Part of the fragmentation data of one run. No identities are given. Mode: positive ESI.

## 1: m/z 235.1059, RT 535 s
strong (>30%): 235.105 151.038
medium (5-30%): 111.053
weak (<5%): 152.042

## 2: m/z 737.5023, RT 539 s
strong (>30%): 737.500
weak (<5%): 184.072

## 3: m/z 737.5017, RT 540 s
strong (>30%): 737.500

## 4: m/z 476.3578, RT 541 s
strong (>30%): 476.363
weak (<5%): 285.242 313.237 385.257 104.106 255.230

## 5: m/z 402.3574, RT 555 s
strong (>30%): 283.262
medium (5-30%): 402.356

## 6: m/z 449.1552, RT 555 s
strong (>30%): 426.138 421.133 444.149
medium (5-30%): 403.122 431.290 408.126 449.155 121.039
weak (<5%): 383.097 243.046 257.062 385.110 365.088 125.095 271.077 145.100 139.050 107.085

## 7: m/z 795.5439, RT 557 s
strong (>30%): 795.541

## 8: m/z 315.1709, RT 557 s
strong (>30%): 315.170 170.085 154.108
medium (5-30%): 171.089
weak (<5%): 186.164 155.112 114.961 153.102 181.086 115.967 116.973 283.114 216.156

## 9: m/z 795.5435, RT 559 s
strong (>30%): 795.541
weak (<5%): 795.669 795.724

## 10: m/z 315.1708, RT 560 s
strong (>30%): 170.085 315.170 154.108
medium (5-30%): 114.961 283.114 186.164
weak (<5%): 251.058 153.102 181.086 116.973 115.967 269.190 187.112 297.184 147.080 216.157 250.052 255.136

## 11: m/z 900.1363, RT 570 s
strong (>30%): 572.356 574.372
medium (5-30%): 573.361 575.375 608.332 736.245 576.388 190.107 610.348 320.169 132.101 738.262 400.231 494.310
weak (<5%): 440.262 264.144 360.201 426.247

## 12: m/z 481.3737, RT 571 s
strong (>30%): 104.106 184.072
medium (5-30%): 162.945 437.807 111.041 92.928 91.909 243.309 109.125 213.961 207.978 294.942 56.992 184.194 105.933 264.096

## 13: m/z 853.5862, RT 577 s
strong (>30%): 853.583
weak (<5%): 184.073 334.233 348.042 381.430 554.335 491.156 108.123 231.813

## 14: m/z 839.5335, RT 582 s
strong (>30%): 839.532
medium (5-30%): 184.073 371.157
weak (<5%): 686.323 124.976 213.125 133.085 193.828 665.131 423.516 231.099 328.236 434.982 116.040 410.914 155.037 51.944 111.924

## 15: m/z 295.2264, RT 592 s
strong (>30%): 295.228 165.090 277.215 221.152
medium (5-30%): 239.126 165.127 109.101 123.080 57.069 263.199 151.111 245.225 179.142 153.054 133.100 137.095 113.095 121.101

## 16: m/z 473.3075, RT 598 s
strong (>30%): 473.297
medium (5-30%): 473.351
weak (<5%): 472.331

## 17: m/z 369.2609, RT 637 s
strong (>30%): 369.260
medium (5-30%): 369.296
weak (<5%): 368.424

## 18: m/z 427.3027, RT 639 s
strong (>30%): 427.295 427.338
weak (<5%): 426.331

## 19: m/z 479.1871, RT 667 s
strong (>30%): 474.180 274.122 451.164 456.169 260.106
medium (5-30%): 261.114 275.129 316.168 191.036 288.137 479.185 246.091 395.117 341.070 355.086 297.008 438.157 315.161

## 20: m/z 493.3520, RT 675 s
strong (>30%): 109.100 135.116 95.085 363.285 151.111 383.291 197.076 303.266 139.111 83.085 401.302 397.305 225.110 97.100 299.271 415.315 159.115 81.069

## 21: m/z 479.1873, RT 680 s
strong (>30%): 474.181 451.164 260.106 274.122 246.091 456.170
medium (5-30%): 261.114 316.169 339.055 327.055 395.118 275.130 247.099 288.137 315.161 191.036 479.185 301.003

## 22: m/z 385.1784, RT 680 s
strong (>30%): 385.180
weak (<5%): 301.158 367.239

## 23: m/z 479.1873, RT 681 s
strong (>30%): 451.165 474.181 260.106 246.091 274.122 456.169 316.168
medium (5-30%): 261.114 395.118 339.055 232.075 327.055 247.098 315.161 325.040 275.129 353.070 313.039

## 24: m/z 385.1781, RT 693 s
strong (>30%): 385.177
medium (5-30%): 385.291
weak (<5%): 384.419 384.136

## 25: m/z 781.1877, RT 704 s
strong (>30%): 781.185
weak (<5%): 184.073 76.968 126.929 592.504 417.985 769.110 99.877 196.840 619.450 307.921 477.950 490.117 54.948 116.064 63.960 93.124 59.919

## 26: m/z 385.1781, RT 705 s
strong (>30%): 385.177
medium (5-30%): 385.291
weak (<5%): 384.419 384.318

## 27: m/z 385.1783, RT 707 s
strong (>30%): 385.177
medium (5-30%): 385.291
weak (<5%): 384.419

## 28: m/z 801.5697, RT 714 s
strong (>30%): 801.567
weak (<5%): 122.142 601.392

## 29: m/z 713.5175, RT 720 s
strong (>30%): 713.514

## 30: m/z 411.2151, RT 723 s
strong (>30%): 411.214
medium (5-30%): 142.938
weak (<5%): 207.855 251.912 326.700 203.108 127.122 390.423 90.121 84.885 111.863 291.833 106.900 290.145 96.958 283.760 76.970 100.090

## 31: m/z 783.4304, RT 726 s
strong (>30%): 555.219 783.427
medium (5-30%): 556.222 270.985 273.179
weak (<5%): 329.027 288.995 453.282 230.992 274.181 307.223

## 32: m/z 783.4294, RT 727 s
strong (>30%): 555.218 783.426
medium (5-30%): 556.222 270.985 273.179
weak (<5%): 329.027 288.996 453.279 230.992 307.223 274.180

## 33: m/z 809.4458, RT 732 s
strong (>30%): 555.218 809.441 581.234
medium (5-30%): 270.985 299.194 273.180 556.220 329.027
weak (<5%): 582.229 288.994 230.992 775.346 801.463 357.258 66.980 224.048 68.959 65.018

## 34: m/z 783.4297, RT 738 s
strong (>30%): 555.219 783.427
medium (5-30%): 556.222 270.985 273.179 329.027
weak (<5%): 288.996 230.992 453.281 307.225

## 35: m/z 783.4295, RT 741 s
strong (>30%): 555.218 783.426
medium (5-30%): 556.222 270.985 273.179 329.027
weak (<5%): 288.994 453.281 230.992 274.182 307.224

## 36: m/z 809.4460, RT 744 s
strong (>30%): 555.219 809.439 581.234
medium (5-30%): 270.985 329.027 299.195 273.180
weak (<5%): 583.247 648.404 582.229 691.797 479.296 676.923 666.382 771.717 93.127 346.382 393.943

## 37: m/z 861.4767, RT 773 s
strong (>30%): 583.250 861.471 605.233
medium (5-30%): 270.984 329.028 555.216 323.195 825.427 301.212
weak (<5%): 503.288 454.024 812.784 113.897 69.923 200.963 832.206 112.154 134.841

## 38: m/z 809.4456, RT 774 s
strong (>30%): 809.442 555.219 581.235
medium (5-30%): 270.986 329.026 299.195 273.180
weak (<5%): 288.996 463.549 480.479 333.242 366.780 607.711 617.515 90.926 350.797 196.250 589.395

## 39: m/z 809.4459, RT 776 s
strong (>30%): 555.218 809.440 581.234
medium (5-30%): 270.985 329.026 299.193 273.179
weak (<5%): 558.249 251.887 719.723 738.458 201.868 353.709 84.896 646.488 67.890 118.047 70.080

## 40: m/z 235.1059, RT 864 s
strong (>30%): 235.106 151.038
medium (5-30%): 111.053
weak (<5%): 217.122 189.127 211.926 175.111 179.106 217.085 131.974 175.075 113.963 189.090 207.054 229.986 147.079 221.079 169.909

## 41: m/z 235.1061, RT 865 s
strong (>30%): 235.105 151.038
medium (5-30%): 111.053
weak (<5%): 217.121 211.927 217.085 175.111 189.127 175.075 131.974 147.080 177.090 161.060 211.976 193.121 179.105 165.091 207.100

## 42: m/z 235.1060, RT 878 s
strong (>30%): 235.105 151.038
medium (5-30%): 111.053
weak (<5%): 217.121 179.106 189.127 175.111 175.074 207.101 217.085 161.095 211.926 189.090 211.975 203.826 131.973 196.932 205.891

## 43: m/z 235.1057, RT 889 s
strong (>30%): 235.106 151.038
medium (5-30%): 111.053
weak (<5%): 217.121 175.074 179.106 189.091 189.127 175.112 193.122 161.096 207.101 151.075 211.927 175.148 177.092 189.165 207.053

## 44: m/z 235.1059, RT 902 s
strong (>30%): 235.106 151.038
medium (5-30%): 111.053
weak (<5%): 175.111 175.074 217.121 179.105 189.127 217.085 133.100 207.102 151.075 147.116 147.080 175.147 81.069 193.122 161.095

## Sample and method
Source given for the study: environmental samples
MS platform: LTQ Orbitrap Elite
Material: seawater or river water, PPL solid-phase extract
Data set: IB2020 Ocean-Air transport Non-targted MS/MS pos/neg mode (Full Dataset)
